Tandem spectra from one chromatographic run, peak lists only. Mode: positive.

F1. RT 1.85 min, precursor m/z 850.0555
227.962, 16.0%
232.923, 14.1%
291.105, 22.1%
320.937, 16.7%
329.976, 14.4%
386.159, 17.9%
675.964, 32.1%
807.917, 21.2%
807.995, 100.0%
809.030, 18.3%

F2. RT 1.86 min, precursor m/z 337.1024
129.812, 8.4%
337.106, 100.0%

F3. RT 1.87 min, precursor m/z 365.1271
169.039, 100.0%
363.247, 85.7%

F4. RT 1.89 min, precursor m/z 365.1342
167.052, 74.5%
167.072, 100.0%
335.201, 30.9%

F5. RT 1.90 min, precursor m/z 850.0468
209.049, 32.5%
241.926, 27.8%
368.911, 26.1%
471.963, 23.1%
500.867, 24.4%
675.984, 51.7%
804.836, 26.5%
807.974, 100.0%
809.023, 56.0%
810.001, 31.2%

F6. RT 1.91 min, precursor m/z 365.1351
160.964, 10.9%
365.132, 100.0%

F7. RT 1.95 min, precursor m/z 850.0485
277.936, 18.2%
339.930, 18.8%
359.955, 20.1%
389.968, 18.5%
481.986, 16.7%
675.999, 19.1%
807.997, 100.0%
808.631, 18.5%
809.010, 50.9%
850.047, 37.0%

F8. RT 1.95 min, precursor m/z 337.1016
337.013, 10.3%
337.110, 100.0%
337.357, 3.0%
337.581, 3.6%

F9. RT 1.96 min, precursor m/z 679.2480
163.059, 14.3%
334.067, 15.4%
335.159, 12.6%
337.071, 39.2%
337.105, 27.0%
338.105, 12.9%
365.102, 25.7%
365.139, 100.0%
366.125, 25.3%
414.247, 14.1%

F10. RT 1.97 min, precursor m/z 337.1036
336.999, 9.6%
337.029, 6.2%
337.098, 100.0%

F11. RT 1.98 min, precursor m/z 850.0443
247.948, 32.0%
411.940, 33.1%
442.000, 29.1%
534.061, 23.6%
675.985, 23.3%
676.932, 21.8%
807.928, 61.5%
808.001, 100.0%
808.976, 40.4%
850.042, 51.7%

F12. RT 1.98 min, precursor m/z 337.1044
223.092, 5.8%
337.105, 100.0%

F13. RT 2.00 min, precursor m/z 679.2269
337.025, 5.5%
337.066, 18.6%
337.093, 17.3%
337.119, 18.0%
338.114, 9.2%
365.135, 100.0%
366.125, 8.9%
367.136, 6.0%
419.094, 5.2%
488.030, 8.7%

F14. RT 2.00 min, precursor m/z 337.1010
161.090, 8.7%
337.105, 100.0%

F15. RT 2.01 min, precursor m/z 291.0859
123.037, 20.6%
124.052, 35.9%
127.028, 26.7%
139.024, 39.5%
151.033, 15.3%
165.052, 48.8%
179.072, 16.0%
181.048, 17.1%
208.065, 23.1%
291.082, 100.0%

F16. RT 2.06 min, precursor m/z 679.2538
152.046, 9.4%
335.112, 7.7%
337.045, 7.1%
337.095, 51.9%
338.113, 8.4%
365.066, 19.6%
365.140, 100.0%
366.107, 13.2%
366.140, 21.6%
389.098, 9.1%

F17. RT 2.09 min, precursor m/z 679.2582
337.044, 8.2%
337.102, 80.7%
338.115, 10.5%
365.043, 7.2%
365.131, 100.0%
366.135, 31.6%
367.151, 11.8%
415.109, 6.1%
483.162, 7.5%
483.971, 7.0%

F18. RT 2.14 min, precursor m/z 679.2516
267.039, 8.3%
287.050, 8.0%
337.026, 11.6%
337.095, 56.7%
338.005, 8.2%
338.085, 8.7%
338.119, 14.8%
339.097, 16.5%
365.123, 100.0%
366.135, 31.5%

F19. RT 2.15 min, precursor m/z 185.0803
152.992, 71.2%
154.055, 81.4%
161.973, 72.9%
167.065, 100.0%
170.043, 83.0%
183.088, 74.6%

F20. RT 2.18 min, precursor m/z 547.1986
181.062, 24.1%
217.067, 9.7%
275.073, 17.9%
335.146, 19.3%
337.011, 20.5%
337.109, 100.0%
338.109, 44.6%
339.106, 14.8%
342.032, 9.1%
365.203, 9.7%

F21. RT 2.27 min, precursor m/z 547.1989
115.960, 13.2%
163.069, 12.6%
233.081, 12.9%
234.071, 18.9%
249.115, 20.5%
264.127, 12.4%
336.997, 13.2%
337.102, 100.0%
338.084, 22.1%
339.108, 12.6%

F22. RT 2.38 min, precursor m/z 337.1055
180.065, 80.2%
219.057, 32.1%
238.127, 59.2%
319.283, 100.0%

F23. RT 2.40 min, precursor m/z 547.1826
233.055, 23.1%
233.072, 32.6%
234.089, 15.1%
278.113, 16.9%
337.049, 20.3%
337.100, 100.0%
338.083, 26.8%
338.137, 20.6%
365.137, 14.8%
373.133, 16.9%

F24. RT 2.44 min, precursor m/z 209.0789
107.049, 7.3%
148.067, 8.0%
149.058, 11.9%
190.080, 21.1%
191.087, 7.6%
209.076, 100.0%

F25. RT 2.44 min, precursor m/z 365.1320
97.064, 9.8%
163.066, 8.6%
209.070, 11.5%
256.000, 7.1%
339.718, 4.1%
348.181, 9.8%
365.130, 100.0%

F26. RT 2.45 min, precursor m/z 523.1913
212.094, 13.7%
249.060, 17.6%
268.087, 12.9%
308.090, 13.7%
331.060, 12.1%
337.109, 100.0%
338.101, 16.3%
353.066, 13.7%
358.099, 13.2%
433.108, 14.7%

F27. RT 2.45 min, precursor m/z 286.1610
167.041, 7.7%
167.075, 17.5%
172.007, 22.1%
172.062, 100.0%
191.102, 17.9%
193.082, 10.2%
234.040, 14.7%
240.147, 26.0%
264.009, 15.1%
286.159, 76.5%

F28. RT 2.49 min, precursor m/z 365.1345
139.080, 100.0%
183.093, 78.3%
193.083, 82.7%
208.078, 69.6%
243.101, 84.8%
349.960, 41.3%

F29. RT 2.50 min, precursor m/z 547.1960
154.997, 11.7%
233.072, 18.8%
291.080, 10.0%
309.049, 12.5%
309.166, 9.9%
337.101, 100.0%
338.120, 13.6%
339.083, 14.3%
347.178, 12.6%
510.148, 9.5%

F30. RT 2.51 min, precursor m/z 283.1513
95.086, 97.1%
97.105, 84.0%
113.129, 100.0%
123.048, 79.7%
125.097, 79.7%
147.066, 69.6%
177.079, 55.0%
199.179, 73.9%
247.215, 89.9%
265.137, 86.9%

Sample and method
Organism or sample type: Homo sapiens
Mass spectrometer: maXis
This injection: treatment: decomposition of donor body outdoors; clinical group: deceased; extract: 80% methanol; method: reverse phase C18, positive ESI, maXis II; material: skin swab
Study: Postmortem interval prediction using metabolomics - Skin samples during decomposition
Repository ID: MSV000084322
